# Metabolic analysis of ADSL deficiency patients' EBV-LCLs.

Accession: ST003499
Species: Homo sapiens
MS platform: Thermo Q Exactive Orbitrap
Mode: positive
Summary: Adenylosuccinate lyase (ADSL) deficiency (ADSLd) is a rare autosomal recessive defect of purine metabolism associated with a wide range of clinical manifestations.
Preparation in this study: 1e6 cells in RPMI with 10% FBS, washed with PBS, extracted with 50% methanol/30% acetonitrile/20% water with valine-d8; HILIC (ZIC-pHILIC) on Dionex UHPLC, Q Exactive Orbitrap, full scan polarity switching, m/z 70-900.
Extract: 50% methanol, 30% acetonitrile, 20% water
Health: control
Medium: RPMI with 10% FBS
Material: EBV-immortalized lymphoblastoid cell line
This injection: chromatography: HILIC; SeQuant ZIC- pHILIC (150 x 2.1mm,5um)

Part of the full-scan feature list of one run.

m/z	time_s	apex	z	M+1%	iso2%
130.092	605	1.1e5	-	-	-
505.161	606	4.3e5	-	-	-
210.170	606	2.2e5	-	-	-
107.060	606	2.1e5	-	-	-
359.091	608	7.8e5	-	-	-
527.142	608	6.7e5	-	-	-
810.130	608	4.1e5	-	-	-
248.035	608	3.2e5	-	-	-
123.040	608	2.4e5	-	-	-
83.062	608	1.3e5	-	-	-
337.109	609	9.7e5	-	-	-
130.037	609	6.5e5	-	-	-
239.149	609	4.1e5	-	-	-
193.058	609	3.5e5	-	-	-
112.039	609	2.9e5	-	-	-
131.118	609	1.6e5	-	-	-
340.154	610	5.1e5	-	-	-
112.087	610	4.5e5	-	-	-
147.104	610	4.3e5	-	-	-
146.931	610	4.2e5	-	-	-
476.306	610	3.6e5	-	-	-
408.368	610	3.2e5	-	-	-
130.073	610	1.7e5	-	-	-
230.113	613	4.7e5	-	-	-
172.074	613	3.6e5	-	-	-
85.052	613	1.6e5	-	-	-
85.028	613	1.5e5	-	-	-
80.049	614	3.2e5	-	-	-
75.031	614	1.4e5	-	-	-
95.024	614	1.2e5	-	-	-
147.100	615	8.5e5	-	-	-
130.032	615	6.8e5	-	-	-
130.060	615	5.2e5	-	-	-
88.039	615	2.1e5	-	-	-
483.178	615	1.4e5	-	-	-
91.980	615	1.2e5	-	-	-
293.145	616	1.0e6	-	-	-
130.008	616	7.5e5	-	-	-
173.081	616	3.2e5	-	-	-
316.131	618	3.1e5	-	-	-
423.183	619	5.3e5	-	-	-
147.063	619	4.9e5	-	-	-
74.024	619	3.2e5	-	-	-
89.071	619	1.2e5	-	-	-
138.066	620	2.6e5	-	-	-
130.159	620	2.4e5	-	-	-
210.085	620	2.2e5	-	-	-
380.146	621	9.4e5	-	-	-
402.128	621	7.7e5	-	-	-
345.076	621	6.0e5	-	-	-
323.093	621	4.3e5	-	-	-
212.105	621	4.2e5	-	-	-
513.127	621	3.6e5	-	-	-
365.105	621	3.0e5	-	-	-
157.097	621	3.0e5	-	-	-
98.984	621	3.0e5	-	-	-
157.061	621	2.7e5	-	-	-
491.144	621	2.4e5	-	-	-
122.096	621	2.3e5	-	-	-
216.067	623	7.7e5	-	-	-
349.118	623	4.4e5	-	-	-
388.112	623	3.6e5	-	-	-
275.104	623	3.5e5	-	-	-
301.112	623	3.1e5	-	-	-
339.621	623	2.7e5	-	-	-
152.047	623	2.4e5	-	-	-
134.058	623	2.2e5	-	-	-
126.137	623	1.9e5	-	-	-
344.149	623	1.8e5	-	-	-
427.154	623	1.7e5	-	-	-
248.170	623	1.6e5	-	-	-
252.049	623	1.5e5	-	-	-
151.033	623	1.4e5	-	-	-
178.059	624	2.8e5	-	-	-
499.111	624	2.3e5	-	-	-
88.112	624	1.8e5	-	-	-
331.059	624	1.4e5	-	-	-
304.300	624	1.3e5	-	-	-
380.337	624	1.3e5	-	-	-
111.055	625	2.2e5	-	-	-
576.192	625	2.1e5	-	-	-
245.150	625	2.0e5	-	-	-
212.066	625	2.0e5	-	-	-
257.149	625	1.9e5	-	-	-
452.394	625	1.7e5	-	-	-
166.086	625	1.5e5	-	-	-
213.022	625	1.5e5	-	-	-
424.363	625	1.4e5	-	-	-
208.128	625	1.3e5	-	-	-
354.285	625	1.3e5	-	-	-
149.100	625	1.2e5	-	-	-
461.138	625	1.2e5	-	-	-
476.306	625	1.1e5	-	-	-
88.076	627	1.0e6	-	-	-
145.097	627	3.2e5	-	-	-
240.142	627	3.0e5	-	-	-
200.173	627	2.3e5	-	-	-
190.098	627	2.0e5	-	-	-
143.118	627	1.7e5	-	-	-
228.123	627	1.4e5	-	-	-
170.129	627	1.2e5	-	-	-
120.102	627	1.2e5	-	-	-
206.140	627	1.1e5	-	-	-
217.017	627	1.0e5	-	-	-
128.954	628	5.9e5	-	-	-
95.060	628	4.9e5	-	-	-
98.984	628	3.1e5	-	-	-
126.074	628	1.9e5	-	-	-
106.086	628	1.7e5	-	-	-
139.050	628	1.6e5	-	-	-
208.108	628	1.5e5	-	-	-
213.123	628	1.5e5	-	-	-
297.148	628	1.5e5	-	-	-
332.005	628	1.5e5	-	-	-
202.107	628	1.3e5	-	-	-
193.134	628	1.3e5	-	-	-
364.342	628	1.0e5	-	-	-
196.097	628	9.8e4	-	-	-
72.081	628	9.5e4	-	-	-
216.123	628	9.2e4	-	-	-
256.166	629	2.9e5	-	-	-
316.162	629	2.7e5	-	-	-
252.997	629	2.4e5	-	-	-
173.092	629	2.3e5	-	-	-
108.081	629	2.2e5	-	-	-
131.082	629	1.9e5	-	-	-
170.081	629	1.5e5	-	-	-
100.039	629	1.4e5	-	-	-
162.984	629	1.2e5	-	-	-
273.167	629	1.0e5	-	-	-
72.044	629	9.9e4	-	-	-
235.154	629	9.6e4	-	-	-
197.117	629	9.4e4	-	-	-
191.128	629	8.8e4	-	-	-
174.076	629	8.8e4	-	-	-
139.018	630	1.0e6	-	-	-
157.170	630	9.0e5	1	11	-
666.132	630	4.1e5	1	12	-
392.034	630	3.5e5	-	-	-
234.134	630	3.2e5	-	-	-
105.068	630	2.2e5	-	-	-
301.143	630	2.0e5	-	-	-
186.076	630	2.0e5	-	-	-
405.199	630	1.9e5	-	-	-
432.280	630	1.8e5	-	-	-
104.061	630	1.8e5	-	-	-
135.102	630	1.7e5	-	-	-
176.092	630	1.5e5	-	-	-
176.103	630	1.5e5	-	-	-
212.080	630	1.5e5	-	-	-
256.175	630	1.4e5	-	-	-
272.150	630	1.4e5	-	-	-
170.117	630	1.3e5	-	-	-
82.065	630	1.3e5	-	-	-
244.118	630	1.2e5	-	-	-
156.138	630	1.2e5	-	-	-
288.225	630	1.1e5	-	-	-
295.166	630	1.1e5	-	-	-
251.054	630	1.1e5	-	-	-
177.055	630	1.1e5	-	-	-
98.060	630	1.1e5	-	-	-
154.086	630	1.1e5	-	-	-
160.181	630	1.1e5	-	-	-
350.326	630	1.0e5	-	-	-
178.107	630	1.0e5	-	-	-
207.019	630	1.0e5	-	-	-
198.185	630	1.0e5	-	-	-
168.102	630	1.0e5	-	-	-
215.125	630	9.8e4	-	-	-
169.097	630	9.4e4	-	-	-
76.039	632	8.0e5	-	-	-
104.068	632	4.9e5	-	-	-
400.244	632	3.7e5	-	-	-
127.087	632	3.5e5	-	-	-
146.165	632	2.8e5	-	-	-
104.082	632	2.8e5	-	-	-
127.050	632	2.3e5	-	-	-
104.060	632	2.2e5	-	-	-
249.134	632	2.0e5	-	-	-
168.066	632	1.8e5	-	-	-
111.067	632	1.7e5	-	-	-
286.151	632	1.5e5	-	-	-
103.087	632	1.5e5	-	-	-
430.071	632	1.5e5	-	-	-
104.041	632	1.3e5	-	-	-
185.092	632	1.3e5	-	-	-
342.202	632	1.3e5	-	-	-
198.113	632	1.3e5	-	-	-
271.166	632	1.3e5	-	-	-
184.097	632	1.3e5	-	-	-
210.170	632	1.2e5	-	-	-
175.108	632	1.2e5	-	-	-
162.112	632	1.1e5	-	-	-
186.124	632	1.1e5	-	-	-
217.118	632	1.1e5	-	-	-
158.118	632	9.9e4	-	-	-
290.161	632	9.4e4	-	-	-
170.092	632	9.0e4	-	-	-
104.074	633	3.3e5	-	-	-
313.176	633	2.2e5	-	-	-
